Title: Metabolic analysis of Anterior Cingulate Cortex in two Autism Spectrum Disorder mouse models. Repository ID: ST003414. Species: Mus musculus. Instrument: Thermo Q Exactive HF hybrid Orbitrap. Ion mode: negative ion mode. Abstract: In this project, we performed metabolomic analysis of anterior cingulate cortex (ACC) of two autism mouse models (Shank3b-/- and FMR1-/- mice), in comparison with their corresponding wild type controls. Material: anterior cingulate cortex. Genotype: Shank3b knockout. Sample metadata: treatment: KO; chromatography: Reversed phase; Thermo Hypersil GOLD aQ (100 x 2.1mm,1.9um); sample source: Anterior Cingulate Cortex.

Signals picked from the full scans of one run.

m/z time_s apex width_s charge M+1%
644.5042 949 5.4e5 11 1 41
798.6490 952 2.4e5 12 1 48
830.5938 952 1.6e5 17 - -
858.6683 952 1.1e5 12 - -
647.4676 953 7.9e5 15 1 41
838.5634 953 4.9e5 17 1 49
718.5414 953 3.7e5 16 1 40
732.5575 953 2.8e5 14 1 46
1256.9318 953 1.8e5 6 - -
906.5718 953 1.7e5 14 - -
729.4711 953 1.3e5 14 1 45
706.4808 953 1.2e5 15 - -
431.2192 953 1.2e5 33 - -
837.5510 953 1.1e5 26 - -
768.5334 954 3.8e5 12 - -
198.1446 954 2.4e5 14 - -
115.9439 954 1.8e5 8 - -
792.9816 954 1.2e5 5 1 49
198.3955 954 1.2e5 14 - -
864.5078 955 3.6e5 15 1 57
874.5815 955 1.8e5 14 1 63
792.6642 955 1.4e5 15 - -
778.5625 956 5.2e5 14 1 53
882.5304 956 3.4e5 32 - -
647.3314 956 3.0e5 24 1 53
888.5778 957 3.5e5 11 1 62
895.6215 958 1.0e5 10 - -
115.9231 959 2.2e5 10 - -
769.5045 960 6.4e5 13 1 39
908.6064 960 3.2e5 11 1 62
115.8986 960 1.8e5 23 - -
832.5162 961 4.8e5 15 1 52
822.6153 961 2.3e5 27 - -
866.5189 961 1.4e5 17 - -
674.5152 962 1.3e5 6 - -
687.3527 962 1.2e5 94 - -
627.3829 963 6.4e5 63 - -
771.9327 963 2.2e5 14 2 95
115.9448 963 1.6e5 7 - -
896.6424 963 1.0e5 10 - -
336.3280 964 9.5e5 6 1 23
687.4050 964 8.7e5 70 1 33
465.3076 964 3.0e5 19 - -
396.3487 964 1.0e5 4 - -
453.1998 964 9.6e4 48 - -
801.9449 965 2.7e5 15 2 75
167.0194 965 1.9e5 103 - -
635.4580 965 1.0e5 52 - -
890.5254 966 4.1e5 20 1 77
932.5876 966 2.7e5 20 1 60
725.3087 966 1.9e5 10 - -
856.6090 966 1.7e5 21 1 38
818.1540 966 1.6e5 9 1 51
868.5740 966 1.3e5 8 - -
466.3104 966 1.0e5 21 - -
699.4990 967 6.7e5 17 1 61
911.6165 967 3.7e5 35 1 77
661.3596 967 2.7e5 24 1 53
204.8993 967 2.4e5 15 - -
759.5754 967 2.4e5 16 - -
628.3832 967 2.3e5 46 1 33
911.5623 967 2.2e5 29 - -
732.4961 967 2.1e5 15 1 42
723.4180 967 1.9e5 12 1 52
916.5941 967 1.9e5 20 1 56
983.5487 967 1.8e5 32 - -
562.4235 967 1.6e5 36 - -
759.3887 967 1.5e5 27 1 55
654.4155 967 1.4e5 28 - -
783.4031 967 1.2e5 10 1 73
756.4899 967 1.2e5 17 - -
802.9477 967 1.1e5 13 - -
819.5237 967 1.1e5 12 - -
611.4298 967 1.1e5 71 - -
772.9377 967 1.0e5 13 - -
804.5786 968 1.1e6 16 1 48
794.5488 968 5.5e5 18 1 49
204.6483 968 4.8e5 16 2 14
900.5982 968 3.0e5 18 1 58
379.2155 968 2.9e5 37 1 31
701.3660 968 2.0e5 38 - -
204.6544 968 1.8e5 15 - -
837.6013 968 1.8e5 24 - -
182.9791 968 1.7e5 68 - -
621.4426 968 1.4e5 59 - -
971.5831 968 1.3e5 30 1 83
215.0053 968 1.2e5 26 - -
995.5545 968 1.2e5 11 - -
865.6148 968 1.1e5 20 1 68
833.6406 968 1.1e5 57 - -
797.5522 968 9.6e4 17 - -
649.4364 968 9.5e4 39 - -
757.3348 969 7.5e5 13 1 58
665.3952 969 2.3e5 12 1 55
165.0414 969 1.9e5 36 - -
200.9897 969 1.8e5 48 - -
688.3765 969 1.5e5 9 - -
726.3115 969 1.2e5 12 - -
441.2175 969 1.2e5 13 - -
619.4449 969 1.0e5 17 - -
744.5572 970 6.7e5 17 1 46
605.4286 970 6.3e5 38 1 47
487.1690 970 5.7e5 69 1 33
699.4197 970 5.6e5 45 1 56
593.4110 970 5.3e5 15 1 46
862.4351 970 3.0e5 7 1 63
653.4136 970 2.8e5 21 - -
773.6181 970 2.0e5 23 1 62
501.1843 970 1.9e5 39 - -
274.9723 970 1.9e5 68 - -
604.4316 970 1.8e5 26 - -
671.3880 970 1.7e5 34 1 57
591.4136 970 1.7e5 19 - -
232.0050 970 1.6e5 61 - -
663.3581 970 1.5e5 15 1 59
260.9565 970 1.4e5 89 - -
739.3960 970 1.4e5 11 1 65
679.4090 970 1.2e5 15 - -
297.0480 970 1.1e5 40 - -
757.4435 970 1.1e5 42 1 64
265.1259 970 1.0e5 98 - -
151.8571 970 9.5e4 84 - -
836.5958 971 7.7e5 18 - -
851.5957 971 7.6e5 23 1 68
699.3662 971 6.0e5 57 1 58
758.5729 971 4.7e5 17 - -
561.4209 971 4.1e5 32 - -
349.2242 971 3.0e5 30 1 30
697.4226 971 2.9e5 20 1 50
818.6845 971 2.7e5 17 1 57
874.4721 971 2.7e5 7 1 53
989.5404 971 2.3e5 73 1 95
239.0602 971 2.2e5 40 - -
755.4867 971 2.1e5 23 - -
713.3793 971 1.9e5 39 1 54
796.5526 971 1.8e5 23 - -
259.9998 971 1.5e5 79 - -
474.1545 971 1.5e5 91 - -
302.2932 971 1.5e5 6 - -
701.5077 971 1.3e5 15 - -
818.7100 971 1.2e5 13 3 99
838.6415 971 1.1e5 23 - -
190.6277 971 1.0e5 5 - -
1433.0614 971 9.7e4 8 1 85
750.5468 972 1.1e6 8 1 48
771.3508 972 1.3e5 27 1 58
392.2352 972 1.3e5 33 - -
457.2347 972 1.2e5 19 - -
711.4376 972 1.0e5 24 - -
819.6696 972 9.9e4 13 - -
115.9231 973 1.8e5 16 - -
536.5059 973 1.8e5 5 1 37
795.5190 973 1.7e5 12 - -
596.5277 974 2.1e5 6 1 38
728.5267 974 1.5e5 16 - -
888.6259 974 1.2e5 28 1 49
771.4823 974 1.2e5 19 - -
808.5161 974 1.2e5 17 - -
778.5793 975 5.5e5 13 1 48
818.5214 975 2.4e5 12 - -
688.4945 975 9.5e4 6 - -
108.9967 976 5.2e5 100 - -
984.5497 976 1.7e5 34 - -
788.5480 977 4.4e5 33 1 42
838.5406 977 3.9e5 5 - -
824.6636 977 1.5e5 10 - -
610.4012 977 1.0e5 48 - -
855.6015 977 9.8e4 20 - -
832.3261 978 3.0e5 6 1 34
312.2915 978 2.0e5 6 - -
985.5485 978 1.0e5 38 - -
884.6046 979 6.4e5 11 1 55
862.6198 979 3.6e5 20 1 52
174.9345 979 1.1e5 57 - -
940.5388 979 1.0e5 9 - -
854.5965 980 2.0e5 24 - -
351.3276 980 1.6e5 7 - -
313.0793 981 1.4e5 23 - -
814.5639 981 1.3e5 13 - -
746.5152 982 1.4e5 7 - -
149.0096 982 1.4e5 64 - -
115.8987 984 1.6e5 20 - -
932.5028 984 1.3e5 23 - -
694.4740 985 5.6e5 7 1 54
728.5624 985 4.8e5 10 1 49
588.5185 985 2.7e5 7 1 52
115.9445 985 1.5e5 9 - -
662.4482 985 1.4e5 7 - -
602.5344 985 1.1e5 5 - -
663.4516 985 9.6e4 11 - -
865.5065 986 8.1e5 11 1 57
838.5632 986 3.9e5 15 1 51
598.4987 986 3.3e5 7 1 45
181.0350 986 2.2e5 55 - -
625.5180 986 1.9e5 7 - -
608.5259 986 1.6e5 7 - -
1090.4812 986 9.6e4 10 2 137
118.9246 987 4.5e5 35 - -
931.4974 987 2.3e5 21 2 103
343.1410 987 1.9e5 25 - -
110.9762 987 1.1e5 77 - -
115.9255 987 9.7e4 9 - -
216.8543 988 1.9e5 32 - -
806.5481 988 1.7e5 11 - -
776.5623 989 9.5e5 9 1 50
788.5489 989 8.5e5 13 1 48
761.5837 989 4.4e5 10 1 47
649.5546 989 3.9e5 7 1 43
768.5587 989 2.4e5 8 1 57
714.5101 989 2.3e5 10 1 41
826.6800 989 1.6e5 10 1 62
885.5528 990 1.1e6 25 - -
860.6049 990 4.3e5 15 1 57
742.5862 990 1.5e5 6 1 48
830.5945 991 1.1e5 15 - -
764.5503 992 7.7e5 7 1 47
339.3275 992 3.7e5 11 1 21
790.5460 992 2.3e5 9 1 43
841.5025 992 1.8e5 11 1 54
936.5093 992 1.3e5 9 1 71
751.4608 992 1.1e5 9 - -
780.5423 992 1.1e5 10 - -
280.0335 992 1.0e5 63 - -
850.5634 994 2.9e5 10 1 29
840.5333 994 2.1e5 9 1 37
978.5719 994 1.4e5 10 1 52
216.1446 994 1.3e5 10 - -
836.5399 995 6.9e5 23 1 32
887.5596 995 2.0e5 25 - -
702.5464 995 1.8e5 11 1 43
810.5307 995 1.3e5 21 - -
946.5815 995 1.2e5 11 1 54
760.5165 997 1.2e5 25 - -
488.2510 997 9.5e4 32 - -
886.5563 998 5.7e5 24 - -
266.0177 998 1.6e5 22 - -
324.0406 998 1.2e5 59 - -
856.5134 999 1.9e5 24 - -
952.4725 999 1.6e5 25 - -
894.6268 999 1.4e5 11 1 54
445.2405 999 1.3e5 33 - -
726.5468 1000 1.1e6 12 1 44
365.3431 1000 2.4e5 12 1 29
916.9755 1000 2.1e5 30 - -
786.5321 1000 1.5e5 17 - -
721.5060 1000 9.8e4 21 1 41
163.8408 1001 1.6e5 12 - -
165.8378 1001 1.5e5 13 - -
844.5162 1002 1.1e5 9 1 57
857.5173 1002 9.8e4 25 - -
787.5996 1004 9.0e5 10 1 49
675.5701 1004 1.1e5 7 1 49
950.4723 1004 1.1e5 28 - -
917.4794 1004 2.5e5 12 2 71
951.4716 1004 2.3e5 27 - -
1091.9899 1004 1.1e5 32 - -
828.5186 1004 1.0e5 8 1 61
916.4742 1005 2.2e5 28 - -
806.5581 1005 1.3e5 8 1 49
890.5947 1007 9.6e5 9 1 53
856.5720 1007 1.3e5 8 1 46
262.0319 1009 1.5e5 5 - -
263.0226 1013 1.0e5 7 - -
262.9612 1013 9.9e4 3 - -
236.0384 1014 1.0e5 12 - -
234.9706 1014 1.0e5 4 - -
262.1117 1014 1.2e5 7 - -
261.9621 1015 1.8e5 5 - -
235.9075 1015 1.0e5 8 - -
217.9701 1016 1.3e5 6 - -
261.9577 1016 1.2e5 6 - -
218.9666 1016 1.1e5 6 - -
261.1184 1016 1.1e5 8 - -
262.1158 1017 1.9e5 10 - -
263.1119 1017 1.3e5 9 - -
219.0892 1018 1.6e5 4 - -
